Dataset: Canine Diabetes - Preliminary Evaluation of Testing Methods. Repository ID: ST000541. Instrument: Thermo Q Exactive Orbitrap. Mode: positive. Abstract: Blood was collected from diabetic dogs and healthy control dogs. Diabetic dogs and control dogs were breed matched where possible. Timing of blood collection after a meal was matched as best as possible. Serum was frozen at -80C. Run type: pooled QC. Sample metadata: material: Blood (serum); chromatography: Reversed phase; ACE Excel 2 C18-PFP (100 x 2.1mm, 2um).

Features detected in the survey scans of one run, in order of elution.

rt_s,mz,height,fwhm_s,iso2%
517,125.0595,2.5e5,2,-
517,138.0547,1.0e6,3,-
517,120.0442,9.1e5,3,-
518,82.0221,5.5e5,3,-
518,70.0124,8.5e5,21,-
519,89.5066,1.2e6,3,-
519,363.2366,2.8e5,2,-
519,271.1144,5.5e5,2,-
520,216.1588,6.7e5,2,-
520,146.0541,9.8e5,2,-
520,188.1276,2.0e6,2,-
520,153.0907,6.3e5,3,-
520,102.0072,2.6e5,5,-
521,189.0646,1.8e6,2,3
521,329.1561,3.7e5,2,-
521,140.0542,2.6e5,3,-
521,143.1064,1.6e6,2,-
521,139.0516,1.1e6,2,-
521,125.0959,7.1e5,3,-
521,212.1400,5.5e5,1,-
521,164.5583,3.9e5,2,-
521,152.5699,3.0e5,2,-
521,352.2320,2.6e5,1,-
521,306.1902,2.9e5,2,-
522,82.0221,4.8e5,3,-
522,267.1198,2.8e5,2,-
522,278.1590,3.2e5,3,-
523,309.0206,1.7e6,4,-
523,232.9848,3.8e5,5,-
523,385.2187,3.0e5,4,-
523,324.9929,2.7e5,3,16
523,246.1693,1.7e6,2,-
523,350.0472,7.9e5,3,-
523,363.2367,7.8e5,3,-
523,119.0854,3.5e5,2,-
523,221.6087,2.5e5,3,-
523,183.1012,1.0e6,2,-
523,218.1381,7.9e5,2,-
523,161.0594,6.8e5,2,-
523,283.1144,4.6e5,3,-
523,165.0908,4.3e5,2,-
523,137.0959,4.8e5,3,-
523,243.1220,4.1e5,2,-
523,232.1537,2.8e5,2,-
524,259.1534,2.6e5,2,-
524,89.5066,1.1e6,4,-
524,116.0705,3.6e5,3,-
524,169.0856,4.0e5,6,-
524,279.1198,3.2e5,2,-
524,239.1269,2.8e5,2,-
525,89.5066,8.1e5,1,-
525,451.0998,3.3e5,1,-
525,298.0952,1.1e6,2,-
525,236.1485,8.2e5,2,-
525,146.1173,6.4e5,2,-
525,263.0859,5.3e5,2,-
525,150.0529,3.8e5,3,-
525,313.0592,3.6e5,2,-
525,212.0225,3.5e5,2,-
526,155.1063,1.5e6,2,-
526,87.0440,1.3e6,2,-
526,475.1840,1.0e6,2,6
526,481.2011,5.5e5,2,-
526,347.1528,3.2e5,1,-
526,179.0700,3.0e5,2,-
526,314.0674,9.0e5,2,20
526,190.5778,6.4e5,2,-
526,162.0759,5.5e5,2,-
526,172.0609,4.7e5,2,-
526,89.0597,5.1e5,3,-
526,210.1008,3.6e5,2,-
526,141.5627,3.0e5,3,-
526,180.1590,1.9e6,3,-
526,107.0701,1.4e6,3,-
526,107.0490,2.7e5,2,-
526,142.1224,2.6e5,3,-
526,208.0962,1.1e6,2,-
526,130.5619,2.6e5,3,-
527,142.0698,9.0e5,3,-
527,89.5066,1.1e6,1,-
527,82.0221,4.8e5,3,-
527,213.1591,3.0e5,2,-
527,208.1901,2.7e5,3,-
527,88.0757,3.0e5,199,-
528,267.1195,3.2e5,2,-
528,319.1280,3.6e5,2,-
528,104.0301,1.5e6,47,-
528,154.9899,4.8e5,177,-
529,139.0177,8.3e5,138,-
529,82.0221,5.4e5,3,-
529,103.0314,4.0e5,47,-
529,147.0620,2.9e5,2,-
529,153.0907,9.2e5,2,-
529,173.1168,3.1e5,2,-
529,155.1063,1.7e6,2,-
529,329.1561,4.3e5,2,-
529,158.5700,3.8e5,2,-
530,268.1899,2.8e5,2,-
530,180.0491,1.4e6,2,-
530,159.5356,3.0e5,2,-
530,168.5410,2.7e5,2,-
530,189.0542,2.5e5,2,-
530,260.0084,2.6e5,2,-
530,235.0934,6.5e5,2,-
531,209.1165,2.5e5,4,-
531,89.5066,1.2e6,2,-
531,92.5223,4.3e5,11,-
531,202.1433,2.8e5,2,-
531,184.1328,2.6e5,2,-
532,139.0751,6.8e5,3,-
532,253.1040,5.8e5,3,-
532,231.1221,3.2e5,2,-
532,179.0633,3.2e5,3,-
533,89.5066,1.3e6,2,-
533,102.0068,2.7e5,2,-
533,313.1534,2.6e5,2,-
533,283.0069,8.6e5,2,99
533,245.1377,3.0e5,2,-
533,452.7366,4.4e5,3,-
533,216.1589,3.0e5,2,-
534,238.1071,4.3e5,2,-
534,264.1950,2.8e5,2,-
535,70.0125,8.1e5,18,-
535,79.0178,2.5e5,4,-
535,239.0883,1.8e6,3,-
535,82.0221,5.6e5,6,-
535,217.1065,6.5e5,3,-
535,271.1145,5.7e5,2,-
535,238.0975,2.7e5,2,-
536,155.1063,7.5e5,4,-
536,102.0065,2.5e5,4,-
536,92.5223,4.3e5,16,-
536,137.0958,3.3e5,2,-
537,304.2109,9.9e5,2,-
537,285.1301,5.6e5,2,-
537,280.1747,3.8e5,2,-
537,89.5066,1.3e6,2,-
537,167.1063,5.4e5,3,-
537,213.1590,3.0e5,2,-
537,190.0834,9.0e5,2,-
537,185.1281,5.6e5,2,-
537,158.5336,4.5e5,2,-
537,168.1016,3.2e5,2,-
537,121.0282,3.1e5,2,-
537,331.2081,3.0e5,4,-
537,196.0600,1.1e6,2,-
537,111.5367,4.4e5,47,-
537,309.2262,2.8e5,4,-
538,201.1117,4.0e5,5,-
538,111.1166,2.7e5,2,-
538,129.1272,1.5e6,2,-
538,153.0543,5.6e5,3,-
538,260.1849,1.5e6,2,-
539,229.1427,4.0e5,2,-
539,109.0416,2.5e5,25,-
539,89.5066,1.2e6,3,-
539,143.0700,2.8e5,3,-
539,102.0062,2.6e5,3,-
540,363.2366,2.5e5,4,-
540,102.5322,6.9e5,93,-
540,181.0855,3.2e5,2,-
540,199.0960,2.6e5,3,39
540,221.6086,3.7e5,2,-
540,244.1536,3.2e5,2,-
541,291.1794,2.2e6,2,3
541,258.1693,2.0e6,2,-
541,230.1380,2.0e6,2,-
541,123.0802,1.4e6,2,-
541,206.0933,7.9e5,2,-
541,255.1582,4.6e5,2,-
541,310.1527,3.1e5,1,-
541,167.0594,2.7e5,2,-
541,193.5662,2.9e5,2,-
541,173.1169,1.1e6,2,-
541,141.0907,7.9e5,3,-
542,148.0698,6.1e5,2,-
542,207.1586,5.4e5,2,-
542,154.0516,4.7e5,3,-
542,139.1115,1.5e6,2,-
542,89.5066,1.1e6,1,-
542,304.2110,4.3e5,2,-
542,159.5778,3.2e5,2,-
542,224.1850,3.2e5,2,-
542,329.1561,3.9e5,3,-
543,147.0620,4.0e5,4,-
543,345.2262,3.3e5,2,-
543,138.0568,2.8e5,2,-
543,102.0067,2.6e5,4,-
543,79.0178,2.6e5,4,-
543,155.1063,1.9e6,2,-
543,137.0959,9.1e5,2,-
543,158.5700,3.9e5,2,-
544,94.0450,1.5e6,47,-
544,202.1222,8.3e5,3,-
544,112.0177,1.1e6,47,-
544,265.1039,1.0e6,2,-
544,109.0223,6.5e5,94,-
544,243.1220,3.4e5,2,-
545,110.5217,8.8e5,47,-
545,123.0487,7.5e5,26,-
